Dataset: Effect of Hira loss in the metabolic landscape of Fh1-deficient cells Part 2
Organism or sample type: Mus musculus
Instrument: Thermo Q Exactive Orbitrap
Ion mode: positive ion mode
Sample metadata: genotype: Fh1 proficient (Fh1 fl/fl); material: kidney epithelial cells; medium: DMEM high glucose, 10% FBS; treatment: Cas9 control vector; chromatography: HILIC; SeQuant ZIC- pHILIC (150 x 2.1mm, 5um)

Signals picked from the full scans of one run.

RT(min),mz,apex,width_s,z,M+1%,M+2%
7.14,83.060,2.2e6,6,-,-,-
7.23,83.060,2.2e6,5,-,-,-
7.27,104.071,2.8e6,5,-,-,-
7.27,333.169,1.4e6,17,1,14,-
7.29,83.060,2.3e6,10,-,-,-
7.31,165.055,8.2e6,7,-,-,-
7.33,122.081,5.2e6,17,1,5,-
7.35,104.071,3.0e6,5,-,-,-
7.35,128.071,1.4e6,22,1,7,-
7.41,146.117,2.3e6,10,-,-,-
7.43,171.113,8.2e6,79,-,-,-
7.43,102.128,4.5e6,15,1,7,-
7.43,104.071,3.0e6,5,1,6,-
7.43,119.049,2.5e6,9,-,-,-
7.43,137.079,1.5e6,10,1,5,-
7.43,212.118,1.4e6,64,-,-,-
7.50,182.081,1.2e8,11,-,-,-
7.50,104.071,2.8e6,18,-,-,-
7.52,83.060,2.9e6,17,-,-,-
7.52,190.107,1.8e6,63,1,11,-
7.56,162.112,4.9e7,22,1,7,1
7.56,239.139,4.0e6,50,-,-,-
7.58,165.054,2.7e7,14,1,10,-
7.60,223.107,1.8e6,21,1,12,-
7.62,182.081,1.4e8,11,1,10,-
7.62,123.044,7.5e6,20,-,-,-
7.62,119.049,4.1e6,6,1,10,-
7.64,136.076,2.7e7,20,1,9,-
7.64,147.044,4.6e6,19,1,11,-
7.66,119.049,4.1e6,16,-,-,-
7.66,83.060,2.4e6,11,-,-,-
7.79,146.117,9.6e6,24,1,8,-
7.88,83.060,2.3e6,26,-,-,-
8.00,167.048,1.4e6,16,1,5,4
8.02,102.128,1.7e6,9,-,-,-
8.08,707.075,1.6e6,28,-,-,-
8.13,340.047,2.2e6,29,-,-,-
8.15,713.066,1.6e7,28,1,11,81
8.15,711.069,1.4e7,28,1,11,-
8.15,717.060,7.3e6,28,1,7,42
8.15,709.072,6.8e6,28,1,10,-
8.15,499.057,3.4e6,28,-,-,-
8.15,446.053,2.8e6,28,-,-,-
8.15,338.050,2.7e6,28,-,-,-
8.15,501.054,2.6e6,28,-,-,-
8.15,444.056,2.6e6,28,-,-,-
8.15,497.060,2.5e6,28,-,-,-
8.15,448.050,1.9e6,26,-,-,-
8.15,102.128,1.5e6,28,-,-,-
8.15,336.053,1.5e6,28,-,-,-
8.15,552.060,1.4e6,25,-,-,-
8.21,183.086,5.3e6,9,1,7,-
8.21,129.055,1.5e6,10,1,8,-
8.27,104.071,5.3e6,4,-,-,-
8.27,83.060,2.1e6,19,-,-,-
8.29,205.068,2.2e7,10,1,7,1
8.32,104.071,6.1e6,25,-,-,-
8.32,175.108,4.9e6,6,-,-,-
8.42,166.053,3.2e6,9,1,7,5
8.42,116.071,1.9e6,16,1,5,-
8.44,175.108,9.6e6,13,1,8,1
8.57,117.066,1.1e7,15,1,5,-
8.74,315.158,1.8e6,48,1,13,-
8.76,247.129,7.1e6,14,1,12,1
8.86,247.058,1.7e6,13,1,7,-
8.92,423.182,1.6e6,77,-,-,-
8.97,188.103,1.1e7,16,1,8,-
8.97,104.071,7.6e6,21,-,-,-
9.01,102.128,1.3e6,20,-,-,-
9.05,445.164,3.7e6,40,-,-,-
9.05,275.135,1.9e6,16,1,12,-
9.07,83.060,2.5e6,39,-,-,-
9.09,104.071,8.5e6,11,1,4,-
9.09,190.107,4.1e6,82,1,10,-
9.11,102.055,3.9e6,5,-,-,-
9.13,193.095,1.4e6,32,-,-,-
9.15,121.069,3.4e6,5,-,-,-
9.20,74.060,8.1e6,6,1,4,-
9.24,212.095,1.9e8,54,1,8,4
9.24,171.113,1.6e7,83,1,9,-
9.24,250.051,2.3e6,37,1,9,-
9.26,120.065,1.4e8,15,1,0,1
9.26,121.069,6.8e6,15,1,2,-
9.28,102.055,2.7e7,11,1,5,1
9.28,74.060,9.4e6,5,1,4,-
9.28,203.052,1.9e6,21,-,-,-
9.28,212.086,1.4e6,39,-,-,-
9.30,194.084,9.0e6,80,1,9,-
9.30,236.073,1.5e6,31,-,-,-
9.30,212.105,1.4e6,41,-,-,-
9.32,104.070,7.1e6,10,-,-,-
9.32,276.191,2.0e6,14,1,16,-
9.34,74.060,7.5e6,7,-,-,-
9.34,83.060,2.7e6,14,-,-,-
9.34,106.086,1.8e6,7,1,6,-
9.38,234.077,3.6e7,31,1,8,1
9.42,126.022,1.9e6,4,-,-,-
9.46,349.117,2.9e7,12,1,12,4
9.46,104.071,8.0e6,14,-,-,-
9.46,280.092,2.1e6,10,1,8,-
9.46,147.076,1.3e6,7,-,-,-
9.51,343.153,1.6e6,9,1,16,-
9.55,132.066,3.8e7,7,1,5,1
9.59,132.077,6.4e8,5,-,-,-
9.59,126.022,1.1e8,6,1,2,4
9.61,90.055,3.8e7,5,-,-,-
9.61,251.037,6.2e6,10,1,5,10
9.61,167.048,5.1e6,11,-,-,-
9.65,104.107,6.2e6,8,-,-,-
9.67,215.070,3.1e6,9,-,-,-
9.69,343.164,5.6e6,24,1,13,-
9.71,132.077,1.4e9,15,1,5,-
9.71,90.055,6.2e7,10,1,4,-
9.71,263.146,7.4e6,10,1,9,-
9.71,114.066,4.3e6,19,-,-,-
9.71,257.993,1.5e6,10,-,-,-
9.73,389.179,3.4e7,12,1,15,3
9.73,133.074,1.5e7,15,1,4,-
9.73,104.107,8.9e6,7,1,8,-
9.73,258.121,4.3e6,12,-,-,-
9.73,258.224,2.1e6,16,-,-,-
9.73,258.063,1.6e6,21,-,-,-
9.76,132.073,1.1e7,9,-,-,-
9.76,258.092,2.9e6,20,-,-,-
9.76,132.036,2.8e6,10,-,-,-
9.76,132.093,2.4e6,16,-,-,-
9.76,258.132,1.3e6,19,-,-,-
9.78,132.072,9.4e6,17,-,-,-
9.78,132.061,3.9e6,15,-,-,-
9.78,83.060,2.8e6,62,-,-,-
9.78,184.073,2.7e6,30,-,-,-
9.78,284.107,2.2e6,17,-,-,-
9.78,132.119,1.7e6,11,-,-,-
9.80,258.110,1.0e9,20,1,9,1
9.80,104.107,8.0e6,9,1,9,-
9.80,132.084,3.9e6,17,-,-,-
9.80,132.092,3.3e6,11,-,-,-
9.80,646.282,2.4e6,9,1,43,-
9.80,132.068,2.1e6,20,-,-,-
9.82,515.213,4.4e7,11,1,18,4
9.82,129.066,6.1e6,5,-,-,-
9.82,259.107,3.8e6,21,-,-,-
9.82,262.102,2.0e6,12,2,29,-
9.82,132.063,1.4e6,19,-,-,-
9.84,258.155,1.8e6,12,-,-,-
9.84,124.999,1.3e6,21,-,-,-
9.86,362.083,1.3e6,14,-,-,-
9.88,133.074,8.1e6,9,-,-,-
9.88,469.198,5.2e6,17,1,22,-
9.88,537.195,2.7e6,9,1,20,-
9.90,129.066,1.5e7,10,1,6,-
9.90,110.071,3.9e6,24,-,-,-
9.94,90.055,7.6e6,9,-,-,-
9.96,290.134,1.2e7,11,1,11,1
9.96,280.092,5.9e6,20,-,-,-
9.98,133.080,1.4e7,8,-,-,-
10.01,312.116,1.4e6,9,1,9,-
10.03,156.077,4.5e7,24,1,7,1
10.03,110.027,9.5e6,10,1,2,4
10.03,110.071,6.5e6,19,1,6,-
10.05,104.071,5.1e6,8,-,-,-
10.05,367.164,2.9e6,18,1,13,6
10.09,239.139,1.8e6,24,1,13,-
10.09,190.107,1.7e6,25,1,10,-
10.13,315.158,1.3e6,13,1,14,-
10.17,445.164,1.6e6,13,1,14,-
10.19,169.058,5.5e6,4,-,-,-
10.21,170.058,1.4e7,15,1,4,-
10.21,84.044,5.9e6,5,-,-,-
10.21,381.145,1.5e6,10,-,-,-
10.24,101.071,7.2e6,5,-,-,-
10.30,358.164,1.1e7,20,1,14,6
10.32,147.076,8.2e8,9,1,6,1
10.32,130.050,6.1e8,9,1,5,1
10.32,171.076,3.0e7,9,1,8,-
10.34,84.044,1.9e7,9,1,5,-
10.34,101.071,1.1e7,10,1,4,-
10.34,169.058,9.3e6,12,-,-,-
10.34,148.073,6.4e6,12,1,6,-
10.34,102.055,3.1e6,11,-,-,-
10.34,293.145,2.2e6,15,-,-,-
10.34,131.047,2.0e6,14,-,-,-
10.36,147.071,6.4e6,11,-,-,-
10.36,147.070,5.9e6,12,-,-,-
10.36,130.045,3.7e6,14,-,-,-
10.36,102.128,1.6e6,77,-,-,-
10.36,130.056,1.5e6,15,-,-,-
10.38,147.081,4.0e6,12,-,-,-
10.38,133.061,2.3e6,5,-,-,-
10.38,147.026,1.7e6,12,-,-,-
10.38,147.124,1.6e6,5,-,-,-
10.38,79.021,1.5e6,79,-,-,-
10.38,130.042,1.4e6,7,-,-,-
10.38,130.008,1.3e6,11,-,-,-
10.44,86.060,2.5e6,5,-,-,-
10.44,87.044,2.3e6,4,-,-,-
10.48,90.055,1.9e7,5,1,4,-
10.51,234.077,6.3e6,25,1,9,6
10.51,315.158,3.0e6,19,1,14,8
10.51,301.143,1.4e6,11,1,15,-
10.53,104.071,3.0e7,13,1,4,1
10.53,90.055,2.0e7,9,1,4,-
10.53,87.044,5.0e6,8,1,5,-
10.53,86.060,4.1e6,6,1,5,-
10.53,83.060,2.1e6,11,-,-,-
10.57,146.165,2.2e6,53,-,-,-
10.57,445.165,1.8e6,16,1,16,11
10.61,86.060,2.5e6,10,-,-,-
10.65,118.086,2.5e6,13,1,5,-
10.67,171.113,8.4e6,14,-,-,-
10.70,666.131,2.3e6,10,1,27,6
10.72,423.182,4.2e6,11,1,16,8
10.72,110.071,2.9e6,14,1,5,-
10.74,194.084,7.8e6,45,1,9,5
10.74,76.039,5.3e6,9,1,3,-
10.74,348.070,3.2e6,11,1,14,-
10.74,559.158,2.0e6,10,1,21,-
10.74,296.116,1.9e6,27,1,13,-
10.76,212.095,2.4e8,27,1,7,4
10.76,171.113,8.1e6,5,-,-,-
10.78,106.050,2.3e7,9,1,3,1
10.78,83.060,2.4e6,22,1,7,-
10.78,146.165,2.1e6,9,-,-,-
10.80,219.097,7.0e6,9,1,9,-
10.82,664.116,1.7e7,12,1,24,-
10.82,332.561,6.2e6,10,2,27,-
10.82,361.182,2.7e6,11,1,18,-
10.84,123.055,1.9e6,17,-,-,-
10.84,190.107,1.9e6,44,1,11,-
10.86,308.091,1.2e8,14,1,11,4
10.86,519.179,8.7e6,11,1,20,8
10.86,615.174,2.7e6,11,1,31,10
10.86,179.048,1.3e6,14,-,-,-
10.90,148.060,3.3e8,5,-,-,-
10.90,130.050,9.1e7,5,-,-,-
10.90,102.055,9.4e6,5,-,-,-
10.90,276.119,2.7e6,10,1,13,-
10.90,227.114,1.6e6,12,1,14,-
10.92,84.044,1.1e7,5,1,4,-
10.92,523.147,1.3e6,10,1,24,-
10.94,216.063,1.2e7,10,1,6,2
10.94,104.071,5.0e6,7,-,-,-
10.94,427.151,1.5e6,11,-,-,-
10.96,131.053,7.9e6,10,1,2,-
10.96,149.057,2.1e6,11,-,-,-
10.98,148.060,4.9e8,7,1,6,1
10.98,130.050,1.3e8,7,1,0,1
10.98,102.055,2.2e7,9,1,4,-
10.98,171.076,8.4e6,11,1,8,-
10.98,359.148,2.3e6,14,-,-,-
10.98,131.034,1.4e6,10,-,-,-
11.03,330.073,4.6e6,20,1,12,7
11.07,233.077,2.2e6,7,-,-,-
11.09,249.108,1.7e7,9,1,10,-
11.09,176.103,3.7e6,9,-,-,-
11.09,159.076,2.5e6,9,-,-,-
11.11,491.157,2.4e6,6,-,-,-
11.15,184.006,3.9e6,5,-,-,-
11.15,83.060,2.3e6,12,-,-,-
11.15,184.144,2.2e6,5,-,-,-
11.17,306.129,1.1e7,10,1,15,-
11.17,125.000,4.7e6,6,-,-,-
11.17,184.087,3.4e6,6,-,-,-
11.17,98.984,2.2e6,7,-,-,-
11.17,102.128,2.1e6,29,-,-,-
11.21,550.205,1.8e7,9,1,18,4
11.21,262.050,7.2e6,31,-,-,-
11.21,83.060,2.6e6,11,-,-,-
11.21,733.270,1.4e6,9,-,-,-
11.23,184.073,2.1e9,17,1,5,1
11.23,367.139,1.8e8,17,1,11,2
11.23,578.227,5.0e6,19,1,26,-
11.23,125.000,4.9e6,11,-,-,-
11.28,134.045,1.4e7,9,1,4,-
11.28,184.006,3.8e6,10,-,-,-
11.28,120.102,3.7e6,5,-,-,-
11.28,102.091,1.4e6,11,-,-,-
11.30,88.039,1.3e6,9,-,-,-
11.32,184.057,2.7e6,17,-,-,-
11.34,184.099,4.6e6,9,-,-,-
11.34,184.051,3.7e6,5,-,-,-
11.34,427.106,2.0e6,29,-,-,-
11.42,395.161,1.2e7,38,1,14,-
11.42,245.113,5.6e6,10,1,10,-
11.42,428.179,3.3e6,9,1,24,-
11.42,389.121,1.4e6,25,-,-,-
11.42,360.150,1.3e6,20,-,-,-
11.48,132.077,5.1e6,5,-,-,-
11.48,258.110,4.1e6,5,-,-,-
11.48,104.071,2.8e6,8,-,-,-
11.50,206.055,4.0e6,41,-,-,-
11.53,582.210,2.1e6,10,1,26,-
11.61,205.082,1.2e7,9,1,8,-
11.67,231.097,3.8e6,11,1,9,-
11.74,399.144,2.3e7,18,1,15,3
11.74,146.165,2.6e6,23,1,10,-
11.76,234.077,1.1e7,7,1,7,4
11.76,104.071,4.6e6,38,-,-,-
11.76,156.077,2.3e6,9,1,7,-
11.78,148.060,1.4e6,23,-,-,-
11.82,147.076,3.1e6,45,-,-,-
11.82,276.119,2.0e6,9,1,12,-
11.84,184.067,1.6e6,15,-,-,-
11.86,235.092,1.8e6,10,1,9,-
11.88,395.109,3.4e6,10,1,10,4
11.90,212.043,9.1e7,9,1,4,1
11.90,423.130,9.2e6,9,1,13,5
11.90,423.078,8.8e6,9,1,8,2
11.90,608.088,5.9e6,11,1,22,6
11.90,634.114,2.1e6,9,1,16,-
11.90,625.115,1.4e6,11,1,22,-
11.92,212.095,1.2e8,45,1,8,5
11.92,132.077,6.1e6,9,1,5,-
11.92,204.087,2.3e6,10,1,8,-
12.01,190.107,1.7e6,322,-,-,-
12.03,104.107,2.0e7,5,-,-,-
12.03,83.060,1.7e6,206,-,-,-
12.07,399.144,2.7e6,8,1,19,4
12.09,315.158,1.3e6,19,1,12,-
12.13,104.107,3.8e7,13,1,0,-
12.13,105.110,2.1e6,13,-,-,-
12.13,131.118,2.0e6,14,-,-,-
12.15,428.036,5.7e6,23,1,10,2
12.15,204.087,1.5e6,9,-,-,-
12.17,335.073,3.4e6,8,1,11,-
12.17,130.050,1.9e6,15,-,-,-
12.19,416.860,2.1e6,24,1,6,3
12.21,98.984,2.4e6,18,-,-,-
12.28,223.075,2.3e6,9,1,7,4
12.30,338.076,1.8e6,9,1,9,-
12.40,617.948,2.9e6,43,-,-,-
12.40,617.822,2.1e6,44,2,60,-
12.40,706.082,1.8e6,44,-,-,-
12.43,618.198,2.1e6,37,-,-,-
12.43,706.225,1.5e6,47,-,-,-
12.47,618.073,2.7e6,40,-,-,-
12.51,265.112,2.3e6,25,1,13,5
12.57,191.066,1.9e6,9,1,7,-
12.74,584.088,7.0e6,10,1,17,5
12.74,405.009,4.5e6,10,1,10,3
12.74,242.642,4.2e6,11,2,28,-
12.74,422.036,2.8e6,10,1,10,-
12.74,589.044,1.4e6,11,1,20,-
12.80,186.016,2.2e6,9,-,-,-
12.89,427.095,1.5e6,10,1,13,9
12.93,508.003,2.9e7,15,1,11,3
12.93,136.062,2.6e6,20,1,6,-
12.95,212.095,1.4e8,78,1,7,4
12.95,102.128,1.7e6,20,-,-,-
12.97,194.085,5.1e6,304,-,-,-
13.35,613.159,1.7e6,9,1,31,9
13.43,203.150,3.4e6,13,1,8,-
13.52,263.087,2.9e6,8,1,11,-
13.75,502.002,4.4e6,17,1,10,4
13.75,484.976,2.6e6,18,1,11,5
13.90,179.128,2.9e6,5,2,20,-
13.90,357.249,1.3e6,14,1,18,-
13.94,189.160,3.1e6,11,1,11,-
14.09,483.992,2.2e6,23,1,10,-
14.19,137.071,6.2e7,14,1,0,-
14.19,138.074,4.7e6,14,1,3,-
14.38,598.068,1.4e6,9,1,16,6
14.49,171.113,5.4e6,43,-,-,-
14.49,161.128,2.2e6,13,1,9,-
14.77,246.181,4.5e6,11,1,11,-
15.19,171.113,5.3e6,8,-,-,-
15.25,358.200,1.3e7,13,1,14,4
15.27,147.113,2.6e7,13,1,0,-
15.27,130.086,1.2e7,13,1,7,-
15.27,146.165,3.9e6,14,1,7,-
15.27,148.116,1.8e6,13,-,-,-
15.27,423.183,1.7e6,15,1,14,10
15.44,171.113,5.4e6,22,-,-,-
15.68,386.207,6.6e6,14,1,14,4
15.70,175.119,9.3e7,14,1,7,-
15.70,176.116,1.3e6,15,1,5,-
15.72,171.113,5.1e6,79,-,-,-
15.72,102.128,1.9e6,27,-,-,-
16.21,104.071,2.7e6,121,-,-,-
17.04,171.113,4.9e6,19,-,-,-
17.13,79.021,1.6e6,444,-,-,-
17.45,171.113,5.3e6,31,-,-,-
17.45,239.139,2.4e6,329,-,-,-
17.64,234.077,4.8e6,200,-,-,-
17.74,168.946,6.3e6,4,-,-,-
17.85,128.948,2.5e6,14,-,-,-
17.85,212.033,1.8e6,20,-,-,-
17.87,658.774,2.0e6,14,-,-,-
17.89,486.839,6.5e6,14,-,-,-
17.89,636.793,2.8e6,14,1,10,-
17.89,358.918,2.3e6,16,-,-,-
17.89,420.867,2.3e6,14,-,-,-
17.89,592.803,2.0e6,14,1,5,11
17.89,354.895,1.5e6,14,-,-,-
17.89,727.821,1.4e6,11,1,9,-
17.91,128.953,4.0e8,17,1,1,1
17.91,234.918,1.1e8,16,1,2,1
17.91,274.910,7.8e7,15,1,2,2
17.91,318.900,3.4e7,15,1,3,2
17.91,340.882,3.3e7,14,1,4,2
